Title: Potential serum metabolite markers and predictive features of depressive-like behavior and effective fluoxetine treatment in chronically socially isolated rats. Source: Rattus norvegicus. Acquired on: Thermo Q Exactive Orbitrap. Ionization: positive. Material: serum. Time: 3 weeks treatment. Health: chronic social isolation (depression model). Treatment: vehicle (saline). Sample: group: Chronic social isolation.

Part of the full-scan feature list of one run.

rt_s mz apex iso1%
633 106.0524 3.7e4 -
633 100.0392 3.5e4 -
637 79.9892 1.2e6 -
637 262.1279 4.0e5 -
637 63.0635 3.2e5 -
637 156.1016 1.9e5 -
637 146.1650 1.5e5 -
637 222.1136 5.4e4 -
640 122.0710 1.0e6 -
640 144.9819 7.5e5 -
640 146.0809 6.8e5 -
640 166.0860 4.7e5 -
640 102.1276 1.6e5 -
640 534.2947 1.3e5 -
643 102.0912 1.1e6 7
643 60.0805 2.7e5 -
643 100.1115 1.6e5 -
643 85.0257 9.2e4 -
643 558.2943 5.6e4 -
647 712.6504 1.5e6 -
647 162.1216 1.5e6 -
647 284.0288 1.4e6 -
647 162.0989 1.1e6 -
647 140.9946 9.7e5 -
647 166.9504 6.9e5 -
647 367.9900 6.9e5 -
647 212.9556 3.2e5 -
647 144.0650 3.0e5 -
647 112.8956 3.0e5 -
647 85.0280 2.5e5 -
647 190.9116 2.4e5 -
647 442.7954 2.4e5 -
647 526.7560 2.3e5 -
647 80.9866 1.8e5 -
647 114.8926 1.4e5 -
647 227.0837 8.6e4 -
647 83.0802 7.8e4 -
650 796.6117 1.4e6 -
650 294.8424 1.2e6 -
650 79.9870 4.3e5 -
650 274.8727 4.0e5 -
650 442.1695 2.5e5 -
650 358.8336 1.9e5 -
650 106.9504 1.4e5 -
653 162.1346 3.8e5 -
653 83.0502 7.9e4 -
657 117.0657 1.0e6 -
657 144.1018 9.0e5 -
657 134.0810 6.0e5 -
657 233.0781 2.4e5 -
657 162.0915 1.7e5 -
657 60.0809 1.2e5 -
657 110.0600 5.3e4 -
660 123.0853 1.0e6 -
660 141.1133 8.2e5 -
660 195.0527 7.3e5 -
660 70.0651 4.2e5 -
660 67.0417 3.4e5 -
660 158.0948 1.9e5 -
660 66.0339 1.5e5 -
663 74.0963 1.7e6 6
663 182.9849 8.1e5 -
663 146.9802 5.2e5 -
663 130.1589 5.1e5 -
663 138.9950 2.3e5 -
663 195.1223 1.6e5 -
663 127.0121 1.4e5 -
663 220.0883 1.3e5 -
663 123.0682 1.2e5 -
663 224.0113 8.8e4 -
663 69.0447 8.5e4 -
663 146.1651 8.4e4 -
663 125.1073 8.3e4 -
663 139.9876 7.6e4 -
663 180.0214 7.5e4 -
663 142.1226 6.0e4 -
663 106.0524 5.7e4 -
663 146.1172 5.6e4 -
663 96.0442 5.0e4 -
663 284.3307 4.9e4 -
666 144.9819 1.0e6 -
666 207.0568 6.5e5 15
666 442.1698 6.1e5 -
666 88.0756 5.7e5 -
666 158.1173 5.1e5 -
666 74.0599 4.5e5 -
666 171.1490 2.0e5 -
666 197.0005 2.0e5 -
666 278.1234 1.9e5 -
666 126.0364 1.9e5 -
666 163.0977 1.7e5 -
666 185.9594 1.5e5 -
666 142.0860 1.3e5 -
666 88.1119 1.1e5 -
666 247.1282 1.0e5 -
666 204.1228 9.2e4 -
666 116.1067 7.6e4 -
666 137.1008 6.1e4 -
666 111.0551 5.2e4 -
666 222.0675 4.8e4 -
666 82.0525 4.4e4 -
670 147.0220 1.8e6 -
670 148.0965 1.5e6 -
670 163.9775 1.4e6 -
670 198.0869 1.1e6 -
670 127.0187 9.8e5 -
670 171.0761 8.6e5 -
670 83.0577 6.2e5 -
670 161.0918 5.9e5 -
670 226.0802 4.7e5 -
670 125.0150 4.6e5 -
670 79.0290 3.9e5 -
670 138.0545 3.5e5 -
670 173.0918 3.1e5 -
670 130.0495 2.8e5 -
670 168.0384 1.4e5 -
670 83.0691 1.1e5 -
670 124.0393 7.6e4 -
670 151.0963 6.7e4 -
670 181.9881 6.2e4 -
670 344.1328 5.1e4 -
673 86.0599 1.4e6 -
673 126.0165 1.3e6 -
673 809.4517 8.3e5 104
673 114.0548 5.7e5 -
673 130.0861 5.4e5 -
673 68.0495 2.9e5 -
673 129.1021 2.2e5 -
673 201.1230 1.9e5 -
673 133.0627 1.2e5 -
673 227.1382 8.3e4 -
673 328.3201 4.2e4 -
676 245.0796 1.3e6 -
676 217.1180 1.1e6 -
676 213.1229 8.2e5 -
676 162.0758 6.5e5 -
676 146.0809 5.5e5 -
676 112.0755 5.0e5 -
676 544.3383 2.8e5 -
676 154.9899 1.6e5 -
676 212.0947 1.1e5 -
676 810.5964 8.9e4 -
680 131.0813 1.6e6 -
680 496.3385 1.5e6 24
680 70.0651 6.9e5 -
680 524.3700 6.4e5 -
680 520.3387 5.9e5 -
680 121.0624 5.8e5 -
680 84.0443 3.7e5 -
680 242.1573 3.4e5 -
680 98.0598 2.4e5 -
680 97.0759 2.3e5 -
680 758.5672 2.3e5 -
680 222.1135 8.3e4 -
680 342.3358 7.3e4 -
680 110.0198 6.7e4 -
683 169.9855 5.1e5 -
683 83.0520 9.5e4 -
683 240.1055 7.3e4 -
686 177.0743 1.2e6 -
686 269.9930 9.0e5 -
686 435.9788 4.4e5 -
686 405.9675 4.4e5 -
686 217.0663 3.3e5 -
686 367.9905 3.3e5 -
689 159.9672 1.6e6 -
689 106.0392 1.3e6 -
689 65.0129 1.0e6 -
689 160.9680 7.2e5 -
689 158.9574 5.5e5 -
689 641.8829 5.3e5 18
689 406.9521 4.3e5 -
689 82.0263 3.9e5 -
689 241.9702 2.9e5 -
689 778.3566 2.6e5 -
689 176.0294 1.9e5 -
689 202.9901 1.9e5 -
689 216.9225 1.6e5 -
689 814.8751 1.4e5 -
689 73.7334 1.3e5 -
689 93.2021 1.0e5 -
689 162.0501 9.0e4 -
692 716.8776 1.7e6 10
692 270.9772 1.5e6 -
692 600.8816 1.5e6 19
692 784.8651 1.2e6 14
692 104.9923 1.1e6 -
692 805.3452 8.9e5 51
692 771.3513 8.1e5 -
692 737.3576 8.0e5 -
692 777.8575 7.9e5 -
692 852.8518 7.8e5 -
692 709.8702 7.4e5 -
692 669.3709 7.1e5 -
692 839.3378 6.5e5 -
692 743.8630 6.5e5 -
692 90.9736 6.5e5 -
692 703.3639 6.5e5 -
692 675.8760 6.1e5 -
692 635.3768 5.9e5 -
